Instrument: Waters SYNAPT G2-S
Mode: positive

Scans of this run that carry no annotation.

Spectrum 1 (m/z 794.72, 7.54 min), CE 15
moz <- c(74.06, 84.08, 86.09, 87.05, 120.08, 129.10, 187.14, 520.02, 550.65, 575.34, 627.68, 631.38, 631.88, 648.64, 661.35, 700.03, 717.40, 717.90, 717.91, 745.35, 755.58, 756.00, 769.57, 773.55, 773.93, 774.43, 781.48, 783.32, 787.67, 789.03, 791.70, 792.11, 792.77, 794.39, 794.43, 794.71)
intensity <- c(24, 64, 49, 26, 25, 100, 27, 23, 28, 34, 25, 31, 23, 25, 35, 24, 67, 30, 26, 57, 24, 24, 23, 34, 44, 30, 56, 58, 28, 37, 29, 25, 50, 47, 32, 74)

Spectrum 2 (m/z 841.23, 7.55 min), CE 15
moz <- c(70.06, 84.08, 86.09, 120.08, 129.10, 631.38, 631.88, 665.67, 686.00, 699.02, 699.69, 717.40, 717.90, 774.44, 783.77, 794.62, 810.29, 816.48, 817.20, 819.89, 820.54, 824.96, 832.46, 834.76, 836.39, 837.66, 837.93, 838.39, 838.80, 838.95, 839.40, 841.23, 841.30, 841.33, 841.36, 841.47)
intensity <- c(29, 45, 47, 54, 49, 33, 33, 30, 33, 31, 29, 73, 45, 30, 40, 55, 67, 30, 38, 41, 33, 31, 32, 30, 33, 30, 32, 28, 46, 43, 59, 100, 66, 100, 36, 70)

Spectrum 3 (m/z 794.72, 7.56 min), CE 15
moz <- c(84.04, 84.08, 86.09, 87.05, 120.08, 129.10, 342.12, 574.84, 594.32, 621.33, 631.38, 635.84, 699.36, 717.40, 717.90, 762.75, 772.63, 773.07, 774.43, 774.61, 774.94, 776.28, 779.33, 779.93, 781.01, 784.30, 784.51, 789.98, 790.53, 790.80, 791.45, 791.56, 792.86, 794.74, 794.83, 794.84)
intensity <- c(34, 30, 38, 26, 37, 100, 27, 34, 42, 26, 46, 30, 43, 26, 51, 47, 33, 42, 33, 31, 39, 38, 58, 36, 27, 26, 28, 30, 32, 59, 34, 31, 31, 30, 68, 27)

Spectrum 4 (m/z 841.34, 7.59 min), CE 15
moz <- c(84.04, 84.08, 86.09, 120.08, 129.10, 550.31, 574.84, 575.34, 699.36, 717.40, 718.40, 814.24, 823.70, 824.42, 824.44, 824.79, 824.95, 824.97, 827.14, 831.33, 833.38, 833.96, 836.46, 838.47, 839.31, 839.41, 839.59, 841.11, 841.14, 841.17, 841.23, 841.28, 841.34, 841.40, 841.52, 841.64)
intensity <- c(39, 43, 68, 53, 46, 33, 52, 35, 46, 66, 33, 33, 36, 40, 39, 34, 69, 41, 37, 84, 35, 40, 39, 36, 66, 42, 41, 73, 47, 36, 100, 36, 75, 86, 46, 62)

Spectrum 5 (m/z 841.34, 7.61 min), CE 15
moz <- c(84.08, 104.05, 120.08, 129.10, 342.11, 574.84, 594.86, 631.37, 673.45, 699.03, 699.36, 717.40, 717.90, 750.09, 823.55, 824.45, 824.47, 824.52, 824.96, 825.25, 827.75, 828.31, 828.42, 828.84, 829.08, 831.53, 833.35, 835.63, 837.33, 841.10, 841.18, 841.20, 841.23, 841.29, 841.53, 841.58)
intensity <- c(30, 30, 41, 63, 25, 34, 38, 36, 39, 39, 43, 56, 59, 25, 25, 35, 66, 30, 36, 27, 24, 47, 27, 34, 23, 31, 26, 28, 30, 57, 25, 34, 46, 71, 29, 100)

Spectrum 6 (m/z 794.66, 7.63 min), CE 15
moz <- c(70.06, 84.08, 86.09, 120.07, 129.10, 136.07, 187.14, 342.11, 550.64, 621.34, 661.36, 693.69, 699.37, 699.70, 717.40, 717.90, 718.41, 750.27, 751.25, 753.99, 769.07, 773.94, 774.43, 776.03, 782.50, 783.10, 786.77, 787.68, 791.95, 792.15, 792.42, 792.54, 792.70, 792.72, 794.83, 794.87)
intensity <- c(27, 84, 32, 48, 100, 31, 37, 33, 34, 40, 36, 26, 40, 27, 53, 96, 50, 30, 32, 27, 31, 39, 46, 28, 31, 64, 26, 55, 49, 78, 41, 39, 27, 58, 41, 41)

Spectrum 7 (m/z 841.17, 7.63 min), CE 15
moz <- c(84.08, 120.08, 129.10, 574.84, 693.35, 699.03, 699.69, 700.04, 717.40, 717.89, 726.14, 773.94, 774.45, 786.51, 812.80, 814.02, 820.22, 823.41, 824.46, 824.96, 827.08, 829.04, 829.10, 830.32, 831.16, 836.48, 836.66, 838.40, 839.26, 839.35, 839.38, 839.40, 841.03, 841.22, 841.47, 841.54)
intensity <- c(56, 83, 100, 49, 43, 47, 40, 37, 42, 72, 35, 36, 37, 43, 44, 38, 35, 38, 76, 61, 33, 35, 91, 36, 38, 60, 44, 59, 39, 68, 38, 91, 38, 49, 56, 36)

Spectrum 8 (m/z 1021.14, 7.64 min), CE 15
moz <- c(694.80, 717.40, 824.46, 824.96, 932.60, 942.51, 995.11, 998.18, 1003.48, 1004.79, 1007.92, 1010.62, 1010.83, 1011.26, 1013.51, 1014.50, 1015.14, 1015.57, 1016.77, 1017.70, 1018.38, 1018.50, 1019.02, 1019.30, 1019.53, 1020.98, 1021.06, 1021.11, 1021.13, 1021.20, 1021.23, 1021.28, 1021.35, 1021.42, 1021.48)
intensity <- c(5, 5, 6, 7, 3, 10, 3, 5, 5, 9, 5, 4, 5, 3, 3, 4, 4, 5, 4, 6, 6, 4, 8, 9, 11, 11, 19, 4, 13, 38, 8, 43, 57, 100, 62)

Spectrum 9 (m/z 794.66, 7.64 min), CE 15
moz <- c(84.04, 84.08, 86.09, 120.08, 129.10, 342.11, 631.37, 659.68, 665.68, 693.35, 695.34, 699.03, 699.36, 699.69, 717.40, 717.90, 754.38, 756.12, 756.76, 772.62, 773.25, 773.95, 774.11, 775.20, 777.63, 785.10, 785.30, 785.42, 786.79, 788.51, 790.54, 791.97, 792.17, 792.46, 792.83, 792.88)
intensity <- c(35, 41, 70, 42, 100, 30, 38, 32, 38, 31, 40, 48, 30, 53, 48, 43, 29, 31, 31, 36, 43, 30, 93, 63, 37, 40, 53, 37, 31, 43, 39, 36, 40, 43, 54, 92)

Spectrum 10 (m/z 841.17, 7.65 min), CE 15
moz <- c(84.08, 86.09, 104.05, 120.07, 129.10, 136.07, 659.34, 665.68, 677.55, 699.36, 717.39, 717.90, 718.40, 750.05, 773.94, 792.23, 800.63, 815.08, 818.90, 822.77, 824.47, 824.96, 827.82, 828.14, 829.08, 829.93, 832.33, 832.95, 834.86, 838.35, 839.11, 839.40, 840.81, 840.85, 841.23, 841.52)
intensity <- c(56, 100, 54, 52, 90, 37, 44, 39, 38, 48, 52, 43, 45, 44, 37, 57, 38, 41, 57, 43, 42, 74, 37, 45, 43, 38, 69, 47, 37, 70, 60, 64, 37, 38, 58, 61)

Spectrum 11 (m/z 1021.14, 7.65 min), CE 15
moz <- c(717.40, 717.91, 793.29, 934.06, 958.33, 959.28, 974.99, 993.13, 997.97, 1001.30, 1004.56, 1008.77, 1012.46, 1016.92, 1017.85, 1018.62, 1018.98, 1019.50, 1020.99, 1021.21, 1021.27, 1021.34, 1021.42)
intensity <- c(5, 6, 12, 5, 7, 12, 5, 6, 8, 9, 7, 8, 7, 10, 9, 7, 10, 14, 18, 35, 53, 41, 100)

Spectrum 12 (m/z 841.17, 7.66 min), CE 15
moz <- c(52.50, 84.08, 86.09, 120.08, 129.10, 241.04, 274.72, 699.02, 706.69, 717.40, 717.90, 730.96, 752.89, 754.87, 781.06, 785.05, 785.39, 793.26, 793.73, 794.93, 803.65, 808.76, 809.63, 809.80, 810.14, 820.79, 824.46, 825.47, 831.95, 835.44, 835.55, 839.13, 841.13, 841.15, 841.35, 841.41)
intensity <- c(41, 38, 32, 41, 62, 27, 43, 26, 36, 36, 45, 35, 46, 27, 36, 28, 34, 35, 29, 38, 64, 52, 36, 31, 100, 52, 31, 27, 67, 60, 61, 26, 27, 52, 27, 47)

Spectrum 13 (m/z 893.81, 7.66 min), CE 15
moz <- c(84.08, 129.10, 574.84, 689.92, 717.40, 717.90, 824.46, 824.96, 849.40, 862.54, 871.28, 879.37, 880.98, 883.24, 886.37, 888.45, 890.74, 890.81, 890.98, 891.40, 891.53, 891.60, 891.64, 891.80, 893.54, 893.61, 893.74, 893.80, 893.87, 893.89, 893.93, 893.99, 894.06, 894.11, 894.13, 894.18)
intensity <- c(16, 26, 14, 15, 29, 19, 37, 31, 14, 18, 18, 15, 21, 19, 17, 16, 14, 22, 16, 14, 19, 17, 15, 25, 20, 28, 56, 38, 94, 33, 100, 82, 84, 16, 25, 53)

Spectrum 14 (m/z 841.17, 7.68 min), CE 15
moz <- c(84.08, 86.09, 120.08, 129.10, 574.84, 631.39, 670.66, 693.02, 699.02, 699.37, 699.70, 717.40, 717.90, 768.41, 794.38, 795.61, 814.59, 816.57, 819.16, 820.91, 821.02, 823.22, 824.01, 824.46, 824.96, 825.31, 833.16, 834.16, 835.82, 839.01, 839.19, 839.28, 839.30, 841.34, 841.40, 841.44)
intensity <- c(68, 35, 57, 69, 44, 36, 37, 44, 69, 37, 43, 78, 56, 39, 37, 54, 39, 40, 62, 55, 45, 35, 39, 63, 56, 50, 48, 38, 37, 81, 60, 38, 46, 100, 40, 69)

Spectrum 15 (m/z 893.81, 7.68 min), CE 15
moz <- c(84.08, 120.08, 129.10, 717.40, 717.90, 813.05, 824.96, 850.50, 859.89, 869.60, 875.95, 878.23, 879.09, 882.28, 889.76, 890.65, 891.19, 891.73, 892.01, 893.58, 893.75, 893.86, 893.92, 894.06)
intensity <- c(33, 25, 40, 45, 17, 19, 30, 19, 19, 20, 17, 24, 19, 18, 19, 31, 23, 45, 26, 34, 70, 100, 55, 96)

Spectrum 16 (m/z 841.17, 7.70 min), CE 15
moz <- c(86.09, 98.63, 129.10, 136.07, 627.66, 699.02, 711.45, 717.40, 717.90, 718.10, 722.43, 726.97, 739.04, 756.66, 769.86, 770.00, 772.27, 784.37, 787.56, 790.89, 793.83, 794.23, 797.02, 806.36, 807.88, 812.99, 815.51, 825.45, 827.13, 829.19, 830.10, 834.97, 835.95, 837.38, 839.36, 841.08)
intensity <- c(32, 34, 55, 36, 33, 42, 48, 49, 33, 88, 32, 41, 49, 34, 45, 34, 34, 41, 40, 100, 53, 36, 40, 69, 38, 37, 65, 36, 69, 35, 42, 43, 65, 33, 35, 32)

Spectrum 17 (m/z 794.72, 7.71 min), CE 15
moz <- c(84.04, 86.09, 102.05, 110.74, 120.08, 129.10, 342.12, 416.98, 575.35, 627.94, 631.38, 637.91, 665.68, 677.47, 692.96, 717.89, 718.40, 731.55, 756.17, 768.67, 776.77, 780.73, 783.94, 784.26, 784.48, 785.82, 786.27, 786.64, 789.55, 790.45, 790.82, 794.66, 794.72, 794.79, 794.90, 794.98)
intensity <- c(28, 25, 24, 39, 38, 52, 29, 49, 28, 27, 27, 32, 28, 26, 31, 25, 24, 49, 26, 25, 35, 31, 41, 25, 24, 28, 34, 32, 29, 29, 45, 43, 100, 32, 29, 38)

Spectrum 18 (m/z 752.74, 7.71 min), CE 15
moz <- c(84.04, 84.08, 86.09, 110.07, 120.08, 129.10, 136.07, 410.93, 549.97, 550.31, 600.29, 618.31, 621.34, 623.81, 629.64, 629.81, 631.39, 655.48, 660.17, 674.80, 677.43, 701.46, 707.37, 709.69, 717.40, 718.90, 721.28, 723.86, 730.55, 735.93, 742.79, 743.31, 743.91, 750.04, 750.56, 752.62)
intensity <- c(27, 46, 38, 25, 60, 75, 31, 31, 30, 21, 25, 36, 22, 32, 23, 33, 24, 19, 25, 21, 32, 25, 23, 20, 38, 23, 30, 40, 29, 32, 100, 20, 61, 22, 30, 34)

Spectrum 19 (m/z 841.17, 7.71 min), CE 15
moz <- c(120.08, 129.10, 136.07, 695.01, 699.36, 717.40, 717.90, 740.50, 753.59, 757.16, 767.91, 773.94, 806.86, 809.61, 809.90, 815.37, 816.36, 816.51, 816.57, 816.63, 821.40, 824.47, 824.90, 824.96, 825.35, 831.16, 831.26, 832.50, 832.69, 837.16, 838.46, 841.06, 841.10, 841.23, 841.35, 841.52)
intensity <- c(33, 93, 35, 38, 37, 42, 29, 55, 48, 100, 36, 28, 28, 25, 31, 25, 35, 26, 25, 32, 40, 35, 26, 29, 43, 52, 50, 27, 53, 25, 31, 58, 27, 50, 79, 74)

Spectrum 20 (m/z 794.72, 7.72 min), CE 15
moz <- c(70.06, 84.08, 86.09, 120.08, 129.10, 520.77, 556.23, 631.38, 691.16, 717.40, 732.34, 744.00, 754.02, 756.49, 759.93, 766.55, 766.94, 770.12, 771.58, 773.93, 774.64, 775.87, 776.67, 777.34, 778.80, 780.43, 782.70, 784.82, 784.88, 786.37, 786.43, 790.58, 791.71, 792.05, 792.59, 794.60)
intensity <- c(39, 100, 64, 68, 62, 50, 36, 40, 37, 39, 48, 67, 37, 47, 58, 51, 32, 38, 38, 45, 48, 58, 40, 48, 73, 38, 80, 53, 38, 52, 34, 49, 44, 48, 58, 39)

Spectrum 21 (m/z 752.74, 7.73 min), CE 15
moz <- c(70.06, 84.08, 86.09, 120.08, 129.10, 136.07, 187.13, 342.11, 414.17, 574.84, 593.99, 602.31, 620.01, 660.86, 665.68, 673.91, 687.44, 692.27, 697.11, 699.36, 705.03, 717.39, 717.41, 717.72, 717.91, 719.55, 724.06, 724.75, 728.51, 733.98, 738.63, 739.37, 741.55, 750.34, 750.37, 752.36)
intensity <- c(35, 95, 41, 100, 89, 48, 32, 39, 33, 39, 32, 44, 49, 41, 47, 50, 64, 51, 34, 38, 34, 41, 39, 47, 38, 36, 54, 39, 34, 32, 34, 63, 39, 35, 63, 52)

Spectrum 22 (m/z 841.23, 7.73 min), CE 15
moz <- c(56.71, 62.98, 71.73, 91.21, 120.08, 129.10, 716.15, 717.40, 739.80, 740.62, 753.31, 757.59, 761.55, 768.34, 769.37, 774.43, 790.28, 792.41, 795.01, 795.82, 795.88, 800.17, 807.81, 814.03, 814.91, 822.77, 823.71, 824.93, 824.96, 828.02, 829.52, 831.88, 833.90, 840.87, 841.53, 841.58)
intensity <- c(60, 41, 40, 50, 46, 44, 69, 62, 48, 88, 70, 62, 69, 86, 39, 59, 45, 39, 41, 78, 100, 70, 40, 54, 63, 56, 41, 70, 40, 39, 44, 53, 42, 40, 94, 42)

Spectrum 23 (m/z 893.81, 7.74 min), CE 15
moz <- c(86.09, 129.10, 631.38, 785.49, 819.16, 822.96, 824.47, 825.46, 830.09, 861.52, 863.55, 864.03, 869.15, 883.08, 884.52, 885.64, 885.93, 888.41, 889.64, 890.22, 890.87, 892.02, 893.80, 894.12)
intensity <- c(48, 31, 35, 33, 33, 37, 58, 35, 34, 55, 42, 31, 32, 32, 47, 37, 46, 40, 30, 45, 59, 40, 96, 100)

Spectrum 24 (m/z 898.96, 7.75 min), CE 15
moz <- c(718.15, 726.53, 736.58, 760.96, 763.64, 803.34, 808.18, 826.28, 829.52, 833.65, 840.57, 844.54, 862.29, 862.40, 866.53, 871.84, 872.12, 873.65, 880.07, 887.34, 887.50, 889.22, 889.48, 893.46, 893.78, 893.97, 894.18, 895.29, 896.33, 896.90, 897.00, 897.09, 898.91, 899.07, 899.24, 899.34)
intensity <- c(61, 35, 34, 97, 49, 39, 37, 87, 35, 43, 65, 42, 100, 45, 35, 54, 95, 57, 33, 35, 53, 68, 36, 39, 34, 37, 37, 63, 87, 41, 87, 68, 44, 92, 66, 55)

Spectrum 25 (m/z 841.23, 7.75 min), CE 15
moz <- c(70.06, 84.04, 84.08, 120.08, 129.10, 136.07, 240.12, 467.03, 627.34, 717.40, 717.90, 721.97, 773.94, 795.80, 798.85, 813.32, 816.94, 818.83, 819.27, 822.16, 823.17, 824.45, 825.28, 829.24, 829.91, 830.57, 830.75, 832.48, 833.28, 837.56, 838.12, 838.27, 839.07, 839.34, 839.46, 841.04)
intensity <- c(34, 45, 55, 69, 63, 63, 40, 34, 38, 68, 40, 35, 42, 38, 39, 36, 74, 59, 52, 38, 37, 40, 35, 57, 59, 97, 82, 59, 39, 56, 44, 36, 42, 100, 56, 64)

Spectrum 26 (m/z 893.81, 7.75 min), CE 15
moz <- c(86.09, 465.84, 717.40, 739.18, 758.39, 837.21, 844.90, 850.86, 866.44, 875.32, 879.81, 881.02, 883.06, 883.74, 884.79, 887.10, 888.28, 890.00, 891.36, 891.37, 891.52, 891.58, 892.13, 893.42, 893.62, 893.78, 893.86, 893.88, 893.93, 893.97, 894.00, 894.04, 894.06, 894.08, 894.12, 894.18)
intensity <- c(46, 31, 46, 63, 33, 45, 33, 41, 33, 37, 33, 30, 41, 38, 39, 34, 37, 41, 78, 40, 43, 37, 58, 39, 34, 50, 38, 42, 49, 100, 40, 56, 76, 33, 99, 55)

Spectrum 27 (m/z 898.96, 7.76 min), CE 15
moz <- c(84.08, 86.09, 643.64, 730.89, 786.77, 795.58, 807.65, 814.37, 816.46, 823.65, 827.53, 832.69, 832.98, 839.07, 859.28, 862.71, 869.79, 871.08, 872.53, 873.36, 874.25, 883.06, 885.23, 886.41, 886.97, 887.63, 888.36, 891.02, 895.16, 895.22, 896.47, 897.32, 897.42, 898.99, 899.00, 899.07)
intensity <- c(26, 28, 44, 100, 27, 25, 43, 31, 29, 28, 44, 26, 25, 26, 68, 50, 33, 30, 25, 35, 53, 29, 36, 56, 29, 25, 46, 25, 36, 68, 77, 49, 71, 41, 27, 26)

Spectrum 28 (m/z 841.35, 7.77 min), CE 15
moz <- c(81.32, 84.08, 122.43, 129.10, 136.07, 657.93, 707.15, 716.90, 717.40, 718.19, 728.77, 736.88, 746.28, 752.95, 753.69, 777.78, 781.78, 785.80, 790.84, 792.26, 792.52, 794.82, 796.55, 801.17, 804.10, 806.18, 806.26, 807.33, 808.39, 813.18, 822.79, 830.66, 834.26, 835.58, 840.98, 841.17)
intensity <- c(41, 40, 37, 77, 61, 73, 41, 63, 38, 74, 66, 41, 100, 55, 78, 40, 54, 68, 38, 64, 37, 45, 71, 39, 43, 46, 78, 38, 38, 39, 69, 74, 37, 45, 49, 38)

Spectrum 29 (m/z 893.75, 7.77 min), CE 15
moz <- c(129.10, 795.96, 812.25, 823.01, 824.96, 838.18, 842.31, 862.01, 870.88, 876.88, 878.29, 881.30, 883.36, 883.87, 884.24, 886.02, 886.77, 888.08, 888.91, 889.30, 889.91, 891.05, 891.80, 891.94, 893.62, 893.68, 893.76, 893.93, 894.06)
intensity <- c(70, 33, 37, 44, 43, 34, 47, 32, 28, 25, 26, 29, 36, 36, 25, 27, 27, 34, 33, 28, 33, 34, 34, 34, 70, 100, 65, 85, 42)

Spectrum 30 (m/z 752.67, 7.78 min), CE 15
moz <- c(70.06, 84.04, 84.08, 86.09, 87.05, 120.07, 129.10, 136.07, 360.01, 525.31, 562.27, 574.85, 575.34, 588.65, 607.28, 620.31, 621.15, 626.01, 627.66, 634.48, 692.98, 699.02, 713.42, 714.54, 717.41, 717.90, 724.93, 725.58, 725.60, 730.85, 731.00, 739.75, 739.76, 746.71, 750.83, 752.89)
intensity <- c(29, 46, 58, 35, 30, 49, 100, 38, 32, 33, 30, 64, 31, 34, 37, 61, 30, 39, 32, 37, 41, 28, 27, 32, 97, 59, 29, 37, 38, 66, 51, 67, 38, 26, 40, 63)

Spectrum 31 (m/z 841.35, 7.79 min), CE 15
moz <- c(84.08, 86.09, 717.40, 717.90, 722.41, 744.27, 747.62, 765.24, 766.10, 774.44, 779.34, 797.64, 810.15, 810.98, 815.82, 817.01, 818.26, 821.28, 822.33, 823.52, 824.39, 825.72, 825.79, 828.24, 835.09, 838.02, 838.31, 838.40, 838.80, 839.41, 839.65, 841.01, 841.16, 841.23, 841.40, 841.53)
intensity <- c(44, 35, 36, 38, 38, 43, 48, 42, 35, 37, 41, 45, 41, 51, 47, 48, 42, 33, 35, 65, 41, 62, 51, 33, 42, 38, 35, 40, 100, 38, 69, 34, 82, 48, 51, 63)

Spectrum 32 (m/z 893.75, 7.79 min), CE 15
moz <- c(86.09, 129.10, 342.12, 717.40, 741.82, 772.09, 788.89, 824.47, 832.33, 836.77, 866.19, 869.18, 873.11, 878.36, 879.64, 885.31, 885.77, 886.54, 887.05, 887.78, 890.47, 891.44, 891.74, 891.98, 893.67, 893.88, 894.12)
intensity <- c(26, 39, 20, 40, 32, 37, 21, 28, 26, 23, 31, 43, 25, 26, 37, 36, 25, 34, 24, 23, 22, 72, 48, 25, 26, 100, 81)

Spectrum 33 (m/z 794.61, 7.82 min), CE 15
moz <- c(70.06, 84.08, 86.09, 120.08, 129.10, 136.07, 425.08, 550.31, 593.66, 618.31, 631.88, 632.16, 634.85, 643.09, 693.03, 693.35, 710.29, 717.39, 720.23, 720.99, 723.03, 733.54, 734.02, 741.40, 756.38, 758.39, 764.61, 768.02, 772.81, 774.76, 774.94, 778.04, 778.41, 779.10, 784.21, 784.96)
intensity <- c(32, 44, 42, 44, 100, 55, 43, 43, 34, 33, 31, 38, 31, 32, 37, 57, 43, 41, 52, 29, 33, 30, 40, 37, 43, 29, 34, 48, 39, 31, 30, 34, 30, 29, 76, 51)

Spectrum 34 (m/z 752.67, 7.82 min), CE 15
moz <- c(84.08, 120.08, 129.10, 136.07, 421.59, 549.98, 561.98, 570.50, 621.32, 627.72, 654.12, 664.55, 665.68, 676.58, 683.10, 684.79, 687.23, 692.74, 692.81, 699.29, 701.03, 709.20, 710.55, 711.15, 715.74, 717.40, 717.43, 717.91, 718.97, 721.35, 731.79, 734.55, 735.73, 736.37, 738.58, 747.60)
intensity <- c(63, 68, 71, 21, 23, 30, 23, 54, 25, 41, 27, 35, 27, 39, 26, 39, 21, 31, 100, 23, 32, 53, 23, 21, 34, 67, 32, 50, 24, 25, 37, 28, 59, 23, 36, 31)

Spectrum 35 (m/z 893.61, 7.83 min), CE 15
moz <- c(60.81, 84.08, 129.10, 713.81, 765.06, 768.48, 769.71, 773.96, 781.55, 783.18, 804.20, 809.27, 809.64, 817.08, 818.09, 821.81, 844.10, 845.83, 854.20, 859.38, 860.53, 864.95, 867.43, 875.55, 875.56, 880.26, 880.63, 881.62, 882.56, 885.01, 888.50, 889.42, 891.77, 893.24, 893.68, 893.80)
intensity <- c(26, 26, 30, 22, 23, 28, 34, 21, 47, 46, 21, 23, 26, 49, 27, 21, 43, 36, 35, 45, 31, 41, 24, 21, 32, 25, 21, 30, 24, 100, 35, 22, 24, 23, 26, 51)

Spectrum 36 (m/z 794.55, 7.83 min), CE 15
moz <- c(70.06, 84.04, 84.08, 86.09, 120.08, 129.10, 136.07, 549.97, 631.37, 680.44, 688.00, 701.57, 713.68, 717.40, 717.90, 742.85, 748.16, 749.56, 756.26, 767.49, 769.76, 770.36, 772.36, 772.44, 772.77, 774.50, 782.72, 786.23, 790.69, 791.23, 791.47, 791.69, 792.27, 792.83, 792.88, 793.00)
intensity <- c(46, 58, 97, 80, 57, 75, 53, 51, 53, 53, 35, 56, 44, 47, 52, 40, 46, 44, 43, 46, 35, 49, 39, 38, 39, 46, 56, 85, 85, 39, 100, 44, 44, 41, 83, 41)

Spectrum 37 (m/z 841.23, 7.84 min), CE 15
moz <- c(84.04, 84.08, 86.09, 110.07, 120.08, 129.10, 136.07, 693.36, 762.30, 762.80, 769.88, 783.88, 786.23, 791.23, 799.17, 805.38, 808.49, 808.65, 817.03, 817.13, 819.90, 820.62, 823.48, 829.95, 830.17, 830.52, 832.59, 832.75, 833.57, 837.08, 837.98, 839.27, 839.33, 839.41, 839.58, 841.13)
intensity <- c(35, 36, 58, 43, 52, 37, 39, 41, 33, 36, 37, 43, 32, 38, 51, 34, 35, 51, 35, 42, 39, 33, 100, 49, 35, 38, 33, 44, 53, 63, 37, 39, 40, 34, 77, 40)

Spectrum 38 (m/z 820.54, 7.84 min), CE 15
moz <- c(70.06, 120.08, 129.10, 136.07, 553.25, 635.05, 690.61, 722.17, 730.51, 733.15, 743.66, 749.24, 752.59, 763.83, 766.36, 772.07, 773.11, 776.64, 779.13, 780.01, 781.99, 784.15, 802.09, 802.36, 803.51, 807.87, 812.97, 815.00, 815.69, 818.23, 820.25, 820.29, 820.46, 820.60, 820.66, 820.83)
intensity <- c(24, 36, 32, 39, 24, 28, 24, 32, 55, 25, 36, 24, 75, 24, 31, 39, 25, 57, 32, 23, 71, 30, 24, 52, 49, 30, 38, 50, 28, 52, 92, 34, 54, 41, 48, 100)

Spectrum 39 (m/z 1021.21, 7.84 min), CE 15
moz <- c(736.68, 770.43, 785.73, 827.08, 835.20, 860.06, 865.49, 885.49, 932.44, 934.21, 953.63, 972.48, 979.10, 985.84, 995.32, 999.13, 1005.89, 1006.08, 1007.14, 1011.94, 1014.20, 1015.39, 1015.83, 1017.88, 1019.07, 1019.12, 1020.99, 1021.13, 1021.17, 1021.28, 1021.34, 1021.38, 1021.41, 1021.44, 1021.49, 1021.56)
intensity <- c(11, 9, 10, 10, 13, 10, 27, 8, 11, 9, 8, 9, 8, 10, 9, 15, 9, 15, 11, 9, 11, 9, 10, 9, 10, 28, 16, 22, 29, 58, 55, 8, 46, 21, 100, 45)

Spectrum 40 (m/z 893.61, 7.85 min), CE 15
moz <- c(84.08, 129.10, 710.46, 717.40, 790.55, 821.66, 823.16, 824.33, 831.82, 859.79, 859.84, 862.07, 862.44, 863.20, 870.14, 870.77, 871.99, 878.26, 878.31, 880.86, 884.65, 885.01, 885.17, 885.64, 885.92, 887.99, 889.43, 890.65, 890.98, 891.12, 892.08, 893.57, 893.67, 893.81, 893.86, 893.93)
intensity <- c(47, 41, 48, 38, 94, 39, 44, 46, 45, 40, 93, 38, 57, 46, 62, 69, 41, 38, 61, 48, 40, 51, 38, 43, 45, 51, 44, 46, 44, 37, 49, 54, 63, 100, 72, 52)
